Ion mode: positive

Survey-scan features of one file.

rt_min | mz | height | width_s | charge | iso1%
10.49 | 140.988 | 1.0e2 | 9 | - | -
10.49 | 243.879 | 6.7e1 | 38 | - | -
10.50 | 101.069 | 5.8e1 | 33 | - | -
10.54 | 186.979 | 6.3e1 | 15 | - | -
10.54 | 111.518 | 5.6e1 | 15 | - | -
10.60 | 140.950 | 6.3e1 | 29 | - | -
10.61 | 138.977 | 1.2e2 | 123 | - | -
10.61 | 140.993 | 7.5e1 | 6 | - | -
10.64 | 545.337 | 7.6e1 | 11 | 1 | 37
10.64 | 543.322 | 5.3e1 | 10 | - | -
10.65 | 705.368 | 6.6e1 | 6 | - | -
10.65 | 527.324 | 6.4e1 | 11 | - | -
10.68 | 622.271 | 6.0e1 | 2 | - | -
10.71 | 349.126 | 6.3e1 | 14 | - | -
10.71 | 705.380 | 5.8e1 | 5 | - | -
10.71 | 622.264 | 5.5e1 | 5 | - | -
10.74 | 545.332 | 6.5e1 | 10 | - | -
10.75 | 149.021 | 5.4e1 | 63 | - | -
10.79 | 543.321 | 5.4e1 | 6 | - | -
10.82 | 476.269 | 7.7e1 | 13 | - | -
10.85 | 518.316 | 1.2e2 | 6 | - | -
10.85 | 145.953 | 8.1e1 | 41 | - | -
10.87 | 140.992 | 9.2e1 | 10 | - | -
10.87 | 101.007 | 8.3e1 | 514 | - | -
10.90 | 705.375 | 6.6e1 | 9 | - | -
10.94 | 674.282 | 5.6e1 | 5 | - | -
10.95 | 521.328 | 6.3e1 | 4 | - | -
10.95 | 672.275 | 5.4e1 | 8 | - | -
10.96 | 912.352 | 5.4e1 | 21 | - | -
10.97 | 458.174 | 6.0e1 | 11 | - | -
10.98 | 475.291 | 7.5e1 | 5 | 1 | 38
10.98 | 521.334 | 6.5e1 | 11 | - | -
10.98 | 717.411 | 6.2e1 | 10 | - | -
10.98 | 478.187 | 7.7e1 | 14 | 1 | 38
10.98 | 475.297 | 7.6e1 | 8 | - | -
11.00 | 486.194 | 5.7e1 | 16 | 2 | 50
11.01 | 477.188 | 1.2e2 | 32 | 2 | 51
11.01 | 879.467 | 6.4e1 | 5 | 1 | 65
11.04 | 140.951 | 5.7e1 | 8 | - | -
11.05 | 673.285 | 1.7e2 | 34 | - | -
